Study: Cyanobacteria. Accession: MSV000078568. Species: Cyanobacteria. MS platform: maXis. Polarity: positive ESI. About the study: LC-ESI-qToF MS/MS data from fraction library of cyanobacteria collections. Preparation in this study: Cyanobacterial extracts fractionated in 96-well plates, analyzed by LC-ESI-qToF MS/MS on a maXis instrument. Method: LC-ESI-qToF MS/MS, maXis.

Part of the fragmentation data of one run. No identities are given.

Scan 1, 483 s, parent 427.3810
tall, above 30% of base peak at m/z 224.9292 / 278.9797 / 283.9637 / 288.9215 / 312.9754 / 339.8819 / 405.1750 / 424.2688 / 425.2767 / 425.3078.

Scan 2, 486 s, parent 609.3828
tall, above 30% of base peak at m/z 477.2201 / 486.2139 / 493.2253 / 516.2347 / 531.2325 / 532.2386 / 550.2516 / 551.2581 / 559.2324 / 591.2646.

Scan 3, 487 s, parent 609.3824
tall, above 30% of base peak at m/z 485.2311 / 503.2486 / 504.2453 / 515.2504 / 517.2244 / 531.2378 / 550.2570 / 551.2603 / 559.2324 / 591.2614.

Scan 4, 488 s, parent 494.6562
tall, above 30% of base peak at m/z 124.8956 / 124.9534 / 165.0529 / 209.9993 / 210.0858 / 225.0968 / 244.8666 / 288.9146 / 311.2465 / 477.3172.

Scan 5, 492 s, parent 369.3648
tall, above 30% of base peak at m/z 75.8974 / 115.0040 / 158.9624 / 270.1056 / 273.2574 / 299.1505 / 303.2614 / 304.2720 / 311.1100 / 348.1573.

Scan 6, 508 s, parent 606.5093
tall, above 30% of base peak at m/z 221.0654 / 288.9159 / 515.2370 / 531.2352 / 532.2359 / 550.2535 / 559.2162 / 560.2330 / 578.2530 / 591.2586.

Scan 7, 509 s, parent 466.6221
tall, above 30% of base peak at m/z 151.1495 / 158.9611 / 177.8074 / 203.0524 / 257.2491 / 269.1624 / 411.3579 / 443.0905 / 463.2849 / 464.2876.

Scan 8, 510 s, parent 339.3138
tall, above 30% of base peak at m/z 86.9932 / 103.0384 / 150.0261 / 206.8778 / 298.8655 / 321.2754 / 323.0790 / 325.1747 / 337.1840.

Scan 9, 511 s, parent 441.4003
tall, above 30% of base peak at m/z 220.9316 / 226.1856 / 235.8630 / 315.1734 / 402.1749 / 414.8387 / 423.1720 / 423.3167 / 439.2841 / 439.2976.

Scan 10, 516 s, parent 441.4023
tall, above 30% of base peak at m/z 109.0995 / 133.0786 / 142.0911 / 151.1516 / 175.1111 / 179.1495 / 370.1543 / 381.1801 / 391.3278 / 423.3443.

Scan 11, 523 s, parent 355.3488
tall, above 30% of base peak at m/z 353.2644.
medium, 10-30% at m/z 107.0825 / 146.0676 / 218.9133 / 259.0601 / 267.1642 / 288.9254 / 308.0399 / 317.1938 / 353.2133.

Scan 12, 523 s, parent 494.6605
tall, above 30% of base peak at m/z 171.0665 / 203.1256 / 213.0823 / 226.9529 / 277.0997 / 280.1154 / 285.1532 / 288.9221 / 363.1664 / 437.2325.

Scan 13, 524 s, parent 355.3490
tall, above 30% of base peak at m/z 288.9146 / 353.2652.
medium, 10-30% at m/z 127.0137 / 170.0480 / 181.0963 / 188.0570 / 212.7893 / 295.2863 / 307.7224 / 331.2160.

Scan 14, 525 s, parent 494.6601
tall, above 30% of base peak at m/z 147.0819 / 164.9748 / 226.9465 / 288.9199 / 297.2063 / 339.2490 / 424.2783 / 449.1121 / 451.3134 / 469.1410.

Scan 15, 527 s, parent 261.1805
tall, above 30% of base peak at m/z 151.0537 / 205.0157 / 223.0068 / 259.0858 / 259.2798.

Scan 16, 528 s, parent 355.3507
tall, above 30% of base peak at m/z 213.0501 / 220.9325 / 288.9273 / 311.9527 / 353.2683.
medium, 10-30% at m/z 127.0942 / 150.0891 / 160.1191 / 167.1694 / 353.1795.

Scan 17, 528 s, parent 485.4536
tall, above 30% of base peak at m/z 135.0088 / 278.8909 / 285.8218 / 369.2507 / 382.3146 / 383.4203 / 397.2972 / 411.2352 / 451.3234 / 483.2646.

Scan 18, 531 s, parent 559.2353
tall, above 30% of base peak at m/z 301.2119.
medium, 10-30% at m/z 302.2129.
short, below 10% at m/z 151.0719 / 239.2457 / 295.1992 / 301.1432 / 302.3391 / 315.2830 / 353.8945 / 414.9360.

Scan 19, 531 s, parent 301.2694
tall, above 30% of base peak at m/z 258.2498.
medium, 10-30% at m/z 240.2390 / 257.2462 / 259.2505 / 276.2587.
short, below 10% at m/z 97.0974 / 103.0757 / 151.1483 / 239.2378 / 275.2558.

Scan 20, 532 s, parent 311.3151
tall, above 30% of base peak at m/z 114.9046 / 123.1148 / 149.1255 / 151.0781 / 173.1207 / 181.1095 / 197.9803 / 200.8590 / 270.2832 / 309.2388.

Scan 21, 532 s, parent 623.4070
tall, above 30% of base peak at m/z 485.2286 / 521.2487 / 531.2405 / 535.2269 / 549.2498 / 550.2582 / 551.2596 / 559.2360 / 560.2338 / 605.2734.

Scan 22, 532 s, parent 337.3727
tall, above 30% of base peak at m/z 211.1002 / 276.2160 / 285.2304 / 285.7280 / 294.2283 / 295.1930 / 312.2564 / 313.2032 / 315.2088 / 335.2483.

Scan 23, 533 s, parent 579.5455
tall, above 30% of base peak at m/z 301.2109.
medium, 10-30% at m/z 302.2127.
short, below 10% at m/z 196.1839 / 335.1852 / 398.2895 / 454.2704 / 511.3677 / 531.3437 / 576.3348 / 577.4108.

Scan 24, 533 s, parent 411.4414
tall, above 30% of base peak at m/z 115.9585 / 127.1256 / 135.1167 / 159.1135 / 172.1141 / 245.2285 / 271.2298 / 351.1445 / 409.1156 / 409.3865.

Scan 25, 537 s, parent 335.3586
tall, above 30% of base peak at m/z 128.9533 / 207.1370 / 219.0447 / 234.1536 / 261.1799 / 268.9481 / 291.2419 / 331.2429 / 332.3216 / 333.1503.

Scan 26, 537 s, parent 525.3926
tall, above 30% of base peak at m/z 163.0067 / 177.1062 / 184.8890 / 243.0573 / 357.2690 / 363.3048 / 466.2464 / 485.3700 / 523.2654 / 523.3585.

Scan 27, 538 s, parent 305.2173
tall, above 30% of base peak at m/z 157.1038 / 176.0354 / 214.1514 / 220.0294 / 303.0645 / 303.1378.

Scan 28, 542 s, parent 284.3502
tall, above 30% of base peak at m/z 97.1028 / 98.0639 / 109.1030 / 110.0987 / 153.1264 / 167.1455 / 183.0928 / 186.1777 / 205.0859 / 268.3055.

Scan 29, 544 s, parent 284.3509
tall, above 30% of base peak at m/z 95.0899 / 97.0714 / 127.0735 / 128.9533 / 142.0191 / 170.1481 / 186.1859 / 215.2272 / 229.1296 / 256.2608.

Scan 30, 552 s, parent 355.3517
tall, above 30% of base peak at m/z 111.1156 / 115.9642 / 192.2011 / 209.1174 / 219.0649 / 249.2505 / 277.0978 / 315.1536 / 353.2592 / 353.3001.

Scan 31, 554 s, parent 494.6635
tall, above 30% of base peak at m/z 128.9665 / 158.9669 / 169.0645 / 199.0608 / 226.9491 / 407.8419 / 449.3147 / 454.2248 / 492.3536 / 492.7908.

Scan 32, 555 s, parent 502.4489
tall, above 30% of base peak at m/z 141.0483 / 255.0737 / 343.1976 / 363.0578 / 379.2916 / 405.1706 / 434.2638 / 465.3339 / 500.2979 / 500.3424.

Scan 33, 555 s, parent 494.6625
tall, above 30% of base peak at m/z 119.0855 / 140.0670 / 214.0841 / 226.9458 / 243.2897 / 362.9192 / 405.2947 / 455.1226 / 469.9738 / 492.3013.

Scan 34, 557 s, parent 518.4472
tall, above 30% of base peak at m/z 148.0383 / 253.0606 / 276.0850 / 485.2904 / 500.3327 / 515.3574.
medium, 10-30% at m/z 173.0771 / 250.0875 / 414.7925 / 479.3629.

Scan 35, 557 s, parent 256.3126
tall, above 30% of base peak at m/z 137.0600 / 168.1789 / 171.9178 / 177.1091 / 209.0863 / 212.1240 / 213.9246 / 238.2578 / 239.2501 / 240.1504.

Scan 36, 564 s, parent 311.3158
tall, above 30% of base peak at m/z 271.2596 / 309.1319 / 309.2375.
medium, 10-30% at m/z 137.1374 / 143.0365 / 259.8612 / 271.9369 / 273.1637 / 282.8025 / 291.1924.

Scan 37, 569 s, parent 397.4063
tall, above 30% of base peak at m/z 98.9648 / 157.0493 / 188.1082 / 191.1771 / 213.1718 / 351.8714 / 354.9809 / 356.1916 / 394.2140 / 395.2144.

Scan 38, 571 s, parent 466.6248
tall, above 30% of base peak at m/z 111.0742 / 129.9861 / 177.1174 / 214.2578 / 226.9487 / 283.0698 / 386.2427 / 427.3976 / 463.7852 / 464.2929.

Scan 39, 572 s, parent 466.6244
tall, above 30% of base peak at m/z 129.9898 / 214.2542 / 242.2826 / 243.9340 / 291.1922 / 327.9491 / 353.3030 / 402.9691 / 463.8069 / 464.2964.

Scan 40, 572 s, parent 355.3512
tall, above 30% of base peak at m/z 353.3016.
medium, 10-30% at m/z 109.0993 / 128.1530 / 175.1318 / 177.1176 / 214.1028 / 216.9184 / 220.9462 / 228.0716 / 342.1903.

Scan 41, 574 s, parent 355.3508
tall, above 30% of base peak at m/z 353.3000.
medium, 10-30% at m/z 129.0713 / 165.1891 / 201.0772 / 311.1517 / 313.2935 / 314.3044 / 326.7831 / 339.2407 / 353.1568.

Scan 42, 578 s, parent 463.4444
tall, above 30% of base peak at m/z 149.1012 / 160.1176 / 199.0989 / 235.2492 / 242.2910 / 315.2405 / 381.3536 / 427.3614 / 445.3615 / 446.3665.

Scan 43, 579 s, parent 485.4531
tall, above 30% of base peak at m/z 199.1329 / 232.1347 / 275.1129 / 395.2176 / 414.1790 / 445.3650 / 467.3470 / 474.3055 / 482.2557 / 483.3326.

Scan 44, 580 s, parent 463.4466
tall, above 30% of base peak at m/z 159.1127 / 187.1484 / 381.3489 / 399.3582 / 409.3369 / 427.3555 / 428.3613 / 445.3633.
medium, 10-30% at m/z 242.1973 / 400.3663.

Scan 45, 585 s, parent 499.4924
tall, above 30% of base peak at m/z 226.9526 / 496.5690.
medium, 10-30% at m/z 185.0922 / 197.1250 / 227.9553 / 294.9327 / 311.2901 / 362.9244 / 365.0127 / 367.0684.

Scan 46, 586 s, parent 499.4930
tall, above 30% of base peak at m/z 226.9515 / 496.5706.
medium, 10-30% at m/z 158.9620 / 184.8933 / 243.2979 / 287.1698 / 362.9305 / 365.1073 / 430.9052 / 497.5599.

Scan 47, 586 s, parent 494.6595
tall, above 30% of base peak at m/z 158.9634 / 186.0840 / 208.2453 / 226.9478 / 289.8974 / 333.7741 / 449.4329 / 491.3234 / 492.5515 / 492.8000.

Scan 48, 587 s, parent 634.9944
tall, above 30% of base peak at m/z 226.9501 / 545.2520 / 559.2700 / 560.2678 / 619.2870 / 620.2888.
medium, 10-30% at m/z 430.9081 / 459.2187 / 587.2645 / 633.4259.

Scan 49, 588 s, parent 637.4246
tall, above 30% of base peak at m/z 545.2525 / 559.2698 / 560.2717 / 587.2615 / 619.2910.
medium, 10-30% at m/z 362.9292 / 430.9139 / 503.2445 / 588.2709 / 620.2933.

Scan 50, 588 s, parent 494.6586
tall, above 30% of base peak at m/z 226.9530.
medium, 10-30% at m/z 158.9608 / 204.0314 / 271.3186 / 277.2092 / 322.2211 / 435.3085 / 485.8628 / 487.8340 / 492.2692.

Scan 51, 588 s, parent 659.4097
tall, above 30% of base peak at m/z 184.9943 / 252.8748 / 541.2099 / 582.2746 / 599.2715 / 612.2368 / 614.2422 / 642.2899 / 643.6015 / 657.3604.

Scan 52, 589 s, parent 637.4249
tall, above 30% of base peak at m/z 545.2531 / 559.2688 / 560.2737 / 619.2888.
medium, 10-30% at m/z 362.9215 / 459.2146 / 546.2562 / 573.2514 / 587.2618 / 620.2880.

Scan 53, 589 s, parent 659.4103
tall, above 30% of base peak at m/z 498.8909 / 538.2233 / 561.1647 / 583.2733 / 585.2381 / 599.2513 / 600.2554 / 601.2895 / 627.2580 / 657.3661.

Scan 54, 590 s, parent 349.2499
tall, above 30% of base peak at m/z 151.0974 / 226.9549 / 280.8846 / 287.0373 / 292.0312 / 307.2469 / 313.1203 / 313.1696 / 347.1296 / 347.1711.

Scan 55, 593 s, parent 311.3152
tall, above 30% of base peak at m/z 103.0442 / 123.0775 / 141.0113 / 202.8560 / 246.9859 / 267.2160 / 270.3117 / 309.1221 / 309.1730 / 309.2207.

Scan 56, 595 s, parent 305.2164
tall, above 30% of base peak at m/z 101.0583 / 130.9522 / 229.0402 / 229.1185 / 238.9162 / 240.0524 / 262.2433 / 289.1686 / 303.1132 / 303.1559.

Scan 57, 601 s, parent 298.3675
tall, above 30% of base peak at m/z 182.8859 / 184.8880 / 222.1896 / 228.9643 / 249.9083 / 252.8851 / 255.1413 / 280.2376 / 283.1734.

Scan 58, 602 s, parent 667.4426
tall, above 30% of base peak at m/z 465.2357 / 492.2072 / 522.3005 / 549.2885 / 566.2893 / 567.2896 / 576.2645.
medium, 10-30% at m/z 449.2627 / 521.2722 / 537.2441.

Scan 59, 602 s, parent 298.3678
tall, above 30% of base peak at m/z 146.9198 / 184.8856 / 186.2327 / 191.0315 / 211.0131 / 241.1788 / 247.2516 / 252.0460 / 295.2192 / 295.7699.

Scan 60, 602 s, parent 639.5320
tall, above 30% of base peak at m/z 252.8711 / 366.9523 / 401.9349 / 439.2603 / 446.8955 / 504.9487 / 549.3769 / 573.3339 / 591.7703 / 603.5421.
